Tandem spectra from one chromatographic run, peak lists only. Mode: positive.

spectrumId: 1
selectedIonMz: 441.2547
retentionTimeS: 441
mz_array: [131.003,137.874,147.081,153.122,158.972,163.152,179.179,181.086,183.108,189.012,204.930,219.036,219.918,220.931,243.062,261.137,269.069,280.170,294.885,301.142,302.881,305.244,323.077,327.089,337.172,352.186,353.203,363.154,367.200,368.189,369.270,395.199,402.185,423.207,436.098,438.016]
intensity_array: [57,37,57,37,46,60,61,95,100,69,76,56,74,61,87,70,75,62,65,81,38,50,62,48,57,45,55,49,60,50,40,46,33,43,33,55]

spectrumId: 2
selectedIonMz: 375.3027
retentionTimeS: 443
mz_array: [98.064,105.073,107.049,109.062,121.100,123.078,123.111,127.075,131.084,133.102,135.042,135.082,137.094,139.005,147.114,149.093,149.139,153.090,159.118,179.140,180.149,191.152,201.121,205.191,207.171,237.082,249.149,251.154,263.182,264.048,266.128,301.303,313.187,319.218,333.235,357.281]
intensity_array: [17,18,15,27,14,100,15,14,13,13,12,17,16,12,19,16,14,12,14,81,14,12,14,15,15,12,13,13,13,15,19,14,13,22,15,16]

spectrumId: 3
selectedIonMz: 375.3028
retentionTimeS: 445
mz_array: [107.084,109.063,109.101,119.084,121.099,123.079,123.117,124.087,124.991,133.100,135.080,135.116,143.082,145.099,149.093,151.113,159.079,161.091,163.146,173.122,177.125,179.142,180.146,189.128,191.144,191.177,197.133,201.923,205.151,255.227,276.881,319.223,319.260,333.254,339.271,357.251]
intensity_array: [7,20,7,14,7,40,7,7,8,17,20,7,7,7,7,7,10,8,7,7,8,100,25,7,15,7,7,7,9,8,13,13,9,7,7,9]

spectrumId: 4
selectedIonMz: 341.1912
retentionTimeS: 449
mz_array: [95.082,106.067,107.081,109.101,119.012,131.082,139.007,141.025,141.073,151.043,163.113,165.021,166.028,170.072,170.103,173.135,177.058,179.034,183.030,183.051,187.044,189.042,197.136,204.044,205.049,211.066,221.926,227.064,230.078,233.083,239.061,250.084,285.158,296.140,329.140,331.165]
intensity_array: [56,62,94,72,68,60,57,68,67,60,68,86,64,76,58,61,57,61,92,69,65,60,95,93,100,90,57,61,62,63,61,72,73,70,76,75]

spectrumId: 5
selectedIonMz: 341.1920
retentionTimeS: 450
mz_array: [91.052,97.967,109.101,128.983,133.101,139.005,142.079,149.069,155.086,157.018,157.133,161.104,166.028,180.011,180.096,181.094,183.036,184.040,191.059,193.052,202.127,205.051,209.081,211.067,220.101,221.154,223.053,231.102,233.091,248.065,251.090,267.121,269.112,270.164,272.100,295.183]
intensity_array: [38,50,64,40,37,74,50,45,63,60,42,41,40,37,42,38,98,62,38,56,40,100,50,62,38,40,53,60,52,47,54,42,74,37,39,38]

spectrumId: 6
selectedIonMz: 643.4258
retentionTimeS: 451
mz_array: [325.201,326.196,341.179,342.181,342.228,343.181,345.169,347.198,348.187,359.186,360.187]
intensity_array: [5,3,100,31,2,4,2,16,3,8,4]

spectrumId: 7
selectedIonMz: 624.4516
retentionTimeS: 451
mz_array: [108.094,119.084,133.099,147.117,164.152,178.128,179.101,183.124,189.164,195.041,209.153,211.153,221.150,233.150,243.174,247.172,257.238,291.087,303.229,304.235,322.219,324.703,325.204,327.139,341.178,342.186,343.182,347.195,348.196,359.184,417.218,455.225,520.305,557.354,605.147,622.165]
intensity_array: [12,11,12,12,10,10,11,13,10,10,12,11,10,10,12,12,11,10,27,16,13,13,10,11,100,29,15,17,10,19,10,10,13,11,10,14]

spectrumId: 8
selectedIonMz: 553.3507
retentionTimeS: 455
mz_array: [105.068,121.064,129.068,133.100,143.083,145.098,147.077,149.059,155.085,157.102,159.083,169.103,170.106,171.117,173.095,173.132,181.100,182.105,184.074,187.112,193.100,197.128,209.090,209.128,211.148,213.126,221.131,222.141,223.147,225.160,233.120,235.147,237.162,264.149,291.207,479.261]
intensity_array: [44,48,28,27,33,51,25,31,34,36,25,33,26,32,26,72,44,26,42,25,58,42,24,40,100,27,41,30,58,30,27,30,58,32,29,29]

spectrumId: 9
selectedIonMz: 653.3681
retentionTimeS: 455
mz_array: [98.985,135.026,173.030,173.130,181.130,211.146,237.160,238.022,259.115,284.151,285.138,386.848,454.270,455.221,471.248,475.262,498.295,531.266,531.315,549.331,553.341,557.302,558.311,559.306,561.274,562.285,565.285,575.316,576.316,577.323,593.323,594.328,609.350,614.603,635.337,636.345]
intensity_array: [22,21,21,23,23,27,23,23,26,21,22,24,22,24,38,21,24,23,40,29,27,31,28,23,44,31,21,100,61,37,91,28,56,22,65,34]

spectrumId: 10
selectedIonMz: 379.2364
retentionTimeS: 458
mz_array: [107.080,107.970,109.068,109.098,123.078,133.100,135.080,135.123,145.096,149.015,151.144,159.115,175.147,179.142,181.147,186.128,193.161,215.113,217.088,219.169,233.092,247.131,251.054,251.193,257.190,259.202,275.152,291.118,309.669,321.174,331.259,343.258,358.225,361.256,377.271,377.301]
intensity_array: [15,14,15,13,12,18,12,15,13,15,18,12,11,100,11,15,12,24,17,14,16,14,15,12,15,14,14,12,11,18,11,13,11,12,16,15]

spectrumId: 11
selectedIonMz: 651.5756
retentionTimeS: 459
mz_array: [109.106,125.061,131.138,134.064,145.065,163.117,165.054,166.055,181.102,190.136,199.072,203.119,217.113,287.051,313.188,319.212,334.281,337.271,338.275,339.280,341.168,378.325,379.177,447.300,449.833,519.309,550.284,561.280,561.376,576.319,591.441,609.367,618.356,625.353,635.334,636.337]
intensity_array: [2,3,3,2,2,4,3,2,4,3,2,3,2,2,3,2,2,100,31,5,2,3,2,3,3,3,2,3,3,5,2,2,3,2,10,2]

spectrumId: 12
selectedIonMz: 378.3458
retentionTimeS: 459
mz_array: [109.063,111.113,119.085,121.089,123.080,127.002,131.090,135.080,136.083,149.030,149.135,151.149,159.121,166.084,167.139,177.163,179.144,180.147,185.128,188.119,191.175,197.061,222.125,230.046,254.123,269.139,274.896,275.226,295.194,307.140,312.914,321.245,321.289,322.256,330.189,359.297]
intensity_array: [11,8,12,12,32,12,13,9,13,13,12,10,12,12,12,13,100,33,9,13,11,10,17,12,12,11,10,12,15,13,11,15,10,10,13,9]

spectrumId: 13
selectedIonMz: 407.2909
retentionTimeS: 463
mz_array: [109.098,123.037,123.072,149.020,169.048,177.099,179.107,180.163,191.177,199.097,219.107,227.025,234.096,243.118,258.168,260.932,275.856,279.185,280.960,281.177,281.705,282.176,292.260,295.152,296.141,297.156,299.201,319.195,326.050,347.307,353.922,376.156,386.192,395.188,404.456,405.295]
intensity_array: [19,15,5,15,29,13,11,10,10,13,9,12,13,12,7,12,8,7,5,39,5,18,12,100,11,18,18,19,23,11,5,14,12,15,6,13]

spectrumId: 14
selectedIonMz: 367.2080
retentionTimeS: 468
mz_array: [93.070,97.062,97.969,104.998,109.102,110.974,112.994,116.978,119.019,121.101,133.030,137.022,139.006,140.077,145.101,153.085,157.107,165.063,169.102,177.061,183.113,191.037,192.044,193.052,197.041,209.047,210.054,213.087,217.062,227.069,231.065,251.117,274.093,275.099,329.248,349.163]
intensity_array: [37,39,100,92,52,59,42,41,65,41,49,39,56,40,37,37,37,37,38,56,38,52,52,37,41,63,60,38,46,44,41,41,37,38,48,48]

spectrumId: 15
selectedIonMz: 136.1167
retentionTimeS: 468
mz_array: [91.052,93.066,94.075,106.064,118.067,119.073,120.079,120.911,121.088,122.092,132.080,134.097]
intensity_array: [19,19,20,16,21,20,100,8,78,32,17,38]

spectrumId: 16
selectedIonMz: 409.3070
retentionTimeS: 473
mz_array: [106.905,109.062,127.114,174.984,179.075,184.125,189.045,191.067,194.061,195.066,199.100,201.144,209.053,215.142,223.099,229.081,231.170,235.080,269.125,281.170,282.177,297.164,316.972,318.153,319.217,327.071,337.179,339.188,344.204,345.233,347.222,349.220,353.169,365.205,407.210,407.279]
intensity_array: [35,44,36,32,47,30,41,30,44,34,40,41,30,50,31,34,32,36,30,100,49,71,39,37,36,34,38,32,36,34,42,32,32,36,41,68]

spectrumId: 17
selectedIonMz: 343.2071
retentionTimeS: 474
mz_array: [91.052,97.968,98.973,117.071,123.009,123.117,133.105,135.013,135.114,147.117,149.137,153.026,159.105,161.062,165.024,167.077,171.032,173.127,174.103,174.952,179.075,181.048,182.110,183.027,190.114,193.054,193.122,203.034,211.062,220.083,230.079,253.143,257.078,269.156,283.159,299.231]
intensity_array: [68,45,45,48,86,58,46,55,45,48,47,49,56,46,86,44,65,44,62,62,46,46,43,100,45,83,51,43,54,44,43,45,44,50,48,50]

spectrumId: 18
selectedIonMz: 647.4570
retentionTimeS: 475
mz_array: [132.992,158.964,175.078,189.050,208.139,209.073,212.160,235.090,251.121,261.031,271.123,272.298,314.196,320.211,321.944,325.155,333.251,343.196,344.194,345.195,347.255,349.748,351.141,354.888,359.986,360.255,361.204,362.202,373.058,389.318,396.926,493.279,553.340,589.278,644.214,645.407]
intensity_array: [15,12,13,12,19,12,12,10,14,13,14,10,12,14,12,11,10,100,28,13,10,11,12,16,14,15,13,25,10,12,17,11,11,13,11,21]

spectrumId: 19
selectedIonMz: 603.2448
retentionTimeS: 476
mz_array: [107.963,232.105,238.181,287.118,305.171,330.922,347.192,357.073,361.880,373.135,381.216,399.260,429.324,443.350,483.215,488.230,498.212,499.094,499.212,500.211,510.361,515.242,516.204,520.201,525.181,526.209,527.202,529.194,532.763,541.202,543.195,544.208,545.202,557.232,585.219,600.876]
intensity_array: [11,12,11,9,9,11,13,10,12,11,10,10,11,12,15,16,17,12,47,19,11,10,10,9,11,11,100,13,10,10,29,25,10,15,9,10]

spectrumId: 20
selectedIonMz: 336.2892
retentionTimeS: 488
mz_array: [108.090,131.002,133.103,134.992,149.013,174.130,177.044,177.120,178.128,187.133,189.128,191.869,192.142,196.141,196.235,202.071,205.144,215.146,223.096,224.150,234.889,259.160,277.142,279.162,280.254,281.204,281.715,299.229,309.271,317.228,318.164]
intensity_array: [12,41,14,12,27,11,11,14,42,100,14,13,14,18,15,12,37,12,17,12,14,13,12,15,16,13,13,12,12,15,12]

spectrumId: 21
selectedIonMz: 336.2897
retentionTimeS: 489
mz_array: [134.999,137.135,141.111,149.030,150.131,171.141,178.127,179.067,187.133,187.857,196.142,196.233,197.081,205.156,205.255,215.186,217.162,224.151,247.138,278.232,279.129,299.232,321.142,334.164]
intensity_array: [30,36,33,33,19,32,28,22,100,10,81,36,26,38,14,37,22,23,22,21,16,19,21,19]

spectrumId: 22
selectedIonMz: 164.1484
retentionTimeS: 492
mz_array: [91.048,92.999,94.081,105.002,106.063,110.064,120.078,122.091,134.095,135.104,136.107,138.089,148.116,149.116]
intensity_array: [17,16,15,19,23,12,17,22,51,100,14,21,20,12]

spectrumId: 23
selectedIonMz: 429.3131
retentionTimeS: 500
mz_array: [97.022,120.085,150.130,158.089,158.964,179.130,191.143,206.868,222.124,226.946,279.214,293.137,295.206,299.234,301.140,317.190,335.204,340.148,344.245,349.211,350.197,362.292,364.155,366.418,375.251,389.290,390.312,397.250,397.278,411.285,412.275,427.219,427.296,427.349,427.404]
intensity_array: [16,15,13,10,12,5,10,10,13,10,15,14,14,18,14,12,7,11,14,9,10,15,12,14,12,14,13,13,10,100,18,7,28,22,13]

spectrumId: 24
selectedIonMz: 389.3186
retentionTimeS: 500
mz_array: [97.061,105.071,114.965,123.079,124.078,129.069,135.080,136.078,149.090,149.129,150.103,163.109,165.053,165.126,166.167,173.129,177.133,179.142,191.138,193.153,194.163,199.147,205.156,214.176,219.097,227.093,263.166,273.224,283.172,283.269,293.219,301.178,344.257,351.148,351.222,357.275]
intensity_array: [25,18,10,83,22,32,15,11,17,12,12,14,12,17,15,14,16,100,14,30,14,12,19,15,11,15,13,14,14,11,16,11,14,11,12,12]

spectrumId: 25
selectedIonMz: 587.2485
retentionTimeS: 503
mz_array: [123.043,194.952,226.947,233.920,249.107,270.983,329.238,357.232,382.878,385.113,389.119,391.832,403.000,405.305,415.363,473.308,479.106,483.247,497.212,499.402,509.176,511.201,511.330,512.225,516.179,523.398,528.226,532.125,540.120,543.222,543.254,544.232,559.142,559.231,566.711,569.296]
intensity_array: [46,49,43,29,37,39,32,29,34,33,44,27,35,30,39,34,52,43,35,31,28,32,32,28,27,31,45,29,29,71,100,29,29,31,43,30]

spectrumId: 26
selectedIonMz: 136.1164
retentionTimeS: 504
mz_array: [94.066,103.051,104.043,105.061,106.063,107.066,118.066,120.080,121.088,122.092,134.095]
intensity_array: [13,9,11,10,31,11,12,45,100,35,42]

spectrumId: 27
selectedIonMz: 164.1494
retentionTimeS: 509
mz_array: [100.955,117.069,118.063,120.078,121.086,122.017,133.072,134.095,134.899,135.102,136.107,136.164,136.878,147.097,148.114,149.112,150.089,150.120,152.102]
intensity_array: [14,18,12,54,16,16,14,70,5,100,47,6,6,21,44,17,9,12,18]

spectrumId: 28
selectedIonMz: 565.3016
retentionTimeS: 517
mz_array: [104.105,150.125,158.968,196.098,200.952,223.057,226.955,239.150,243.944,248.156,267.147,278.965,294.939,295.132,317.177,326.071,332.166,362.942,410.860,448.250,477.217,478.226,489.247,499.295,503.395,506.288,514.209,515.225,516.866,536.228,537.233,547.245,548.268,548.314,555.205,563.205]
intensity_array: [100,53,81,63,72,51,55,65,53,83,71,55,67,55,84,43,49,75,43,44,43,40,61,45,76,44,80,49,51,53,68,52,73,43,45,71]

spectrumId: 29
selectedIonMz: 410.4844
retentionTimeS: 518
mz_array: [123.112,140.962,147.117,150.125,151.132,186.110,186.226,189.086,199.064,202.136,209.992,213.156,230.922,240.269,242.294,249.163,255.180,270.295,305.165,306.989,351.112,353.278,366.423,367.189,390.313,408.206,408.259]
intensity_array: [60,100,48,73,51,28,65,32,38,64,35,58,36,33,63,60,63,41,52,61,44,36,38,27,74,30,29]

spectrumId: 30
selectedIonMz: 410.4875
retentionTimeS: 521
mz_array: [95.082,97.097,103.057,109.100,119.084,121.100,122.107,123.121,133.102,138.984,145.101,147.085,147.115,149.093,149.130,150.125,151.147,159.080,159.116,163.070,187.230,189.089,190.095,191.188,203.109,229.122,234.142,245.152,251.140,257.152,267.176,269.157,282.155,283.203,294.233,325.219]
intensity_array: [9,10,9,27,9,21,18,11,15,9,9,12,9,9,14,20,9,10,13,9,9,100,14,12,23,17,11,10,10,9,13,21,11,11,9,11]

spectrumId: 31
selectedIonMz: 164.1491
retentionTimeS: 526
mz_array: [117.060,120.081,121.087,122.094,133.068,134.098,135.104,136.106,136.173,147.085,148.112,149.117]
intensity_array: [11,28,10,12,6,79,100,20,3,8,7,36]

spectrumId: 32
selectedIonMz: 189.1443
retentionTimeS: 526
mz_array: [133.088,134.096,135.100,136.164,148.110,149.116,151.110,156.077,159.090,160.105,173.104,174.114,185.936]
intensity_array: [18,43,14,7,23,100,13,21,26,16,21,20,19]

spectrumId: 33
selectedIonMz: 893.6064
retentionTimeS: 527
mz_array: [158.967,200.947,226.956,336.935,347.181,353.911,360.319,369.217,387.170,407.106,420.905,421.898,425.224,441.886,448.929,454.878,464.216,464.903,466.298,472.914,481.850,485.242,486.180,488.733,488.878,535.270,557.882,575.343,598.781,688.504,699.735,765.716,776.764,805.795,833.577,891.515]
intensity_array: [91,71,94,100,48,91,64,55,83,64,64,47,47,79,74,64,70,61,53,83,48,61,48,62,70,82,48,59,61,73,76,47,41,53,41,36]

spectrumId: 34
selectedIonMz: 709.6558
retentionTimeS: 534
mz_array: [247.061,294.933,363.300,365.300,366.303,367.315,367.668,368.321,369.324,379.310]
intensity_array: [3,4,2,59,11,100,2,24,3,2]

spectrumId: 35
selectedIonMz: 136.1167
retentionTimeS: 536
mz_array: [91.050,93.056,103.049,103.063,105.061,106.064,107.069,108.077,120.079,120.860,121.088,122.088,123.025,123.087,134.094]
intensity_array: [6,20,7,3,3,26,20,11,46,3,100,15,3,9,28]

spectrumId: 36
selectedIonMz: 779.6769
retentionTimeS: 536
mz_array: [103.885,187.038,209.078,226.957,233.085,244.914,246.887,269.111,273.174,279.111,288.934,301.220,304.104,336.944,352.900,365.053,365.299,366.306,367.317,367.962,368.319,369.340,381.270,382.164,407.072,427.223,432.302,435.307,437.348,442.290,458.947,538.348,607.194,642.491,674.489,713.443]
intensity_array: [5,5,5,6,5,7,5,5,5,8,5,4,6,5,5,6,73,17,100,5,31,6,6,8,5,5,5,5,6,5,6,5,4,5,6,4]

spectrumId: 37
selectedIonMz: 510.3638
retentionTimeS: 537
mz_array: [217.950,226.949,235.913,245.195,282.161,286.918,297.244,303.088,306.901,322.268,323.184,323.219,329.237,356.911,357.151,363.854,366.319,367.325,375.186,399.252,417.367,449.328,451.791,466.283,467.234,491.334,491.378,494.179,507.384,507.792,508.357,508.424,508.554,508.671,508.765]
intensity_array: [63,36,52,32,42,52,47,49,54,38,49,43,53,31,60,55,38,39,52,70,51,36,53,78,32,64,38,57,76,61,66,17,100,51,57]

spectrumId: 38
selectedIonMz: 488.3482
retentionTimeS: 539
mz_array: [129.986,150.128,158.965,163.152,188.099,193.091,200.952,216.929,226.956,238.922,270.969,274.252,284.910,307.229,315.121,333.218,334.822,341.825,349.190,360.244,366.323,373.208,373.281,407.189,413.158,427.236,444.310,445.280,447.268,467.338,484.903,485.374,485.806,486.376]
intensity_array: [78,64,81,75,100,75,74,88,80,57,41,59,38,81,64,48,45,61,43,48,51,94,55,80,71,78,62,62,52,84,38,91,52,58]

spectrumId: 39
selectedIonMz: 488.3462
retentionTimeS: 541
mz_array: [96.086,107.968,158.967,200.948,216.921,217.927,226.947,270.118,290.100,290.823,352.919,360.176,378.963,418.288,424.416,444.869,467.175,471.500,477.813,485.351,486.088,486.228,486.531]
intensity_array: [100,74,81,62,45,70,72,58,53,51,85,30,49,28,23,34,50,42,31,39,43,53,61]

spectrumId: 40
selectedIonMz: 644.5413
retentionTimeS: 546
mz_array: [91.058,109.104,111.113,138.031,147.119,204.076,233.126,245.230,256.023,262.252,263.256,263.309,276.223,280.264,281.275,303.900,329.241,333.287,334.304,361.245,378.823,456.840,470.843,500.481,501.489,502.493,514.769,518.492,519.497,519.551,520.499,545.289,625.507,626.505,641.374,641.631]
intensity_array: [7,6,7,7,7,7,9,8,8,44,22,10,6,21,8,7,7,8,8,9,7,6,8,57,27,10,8,100,47,10,39,9,9,6,8,6]

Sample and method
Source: Acropora yongei
Instrument: maXis
Study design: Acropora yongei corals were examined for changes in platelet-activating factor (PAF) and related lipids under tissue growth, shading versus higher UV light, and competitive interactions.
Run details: extract: 70% methanol; material: coral tissue extract; method: C18 UPLC, positive ESI, maXis Q-TOF
Project: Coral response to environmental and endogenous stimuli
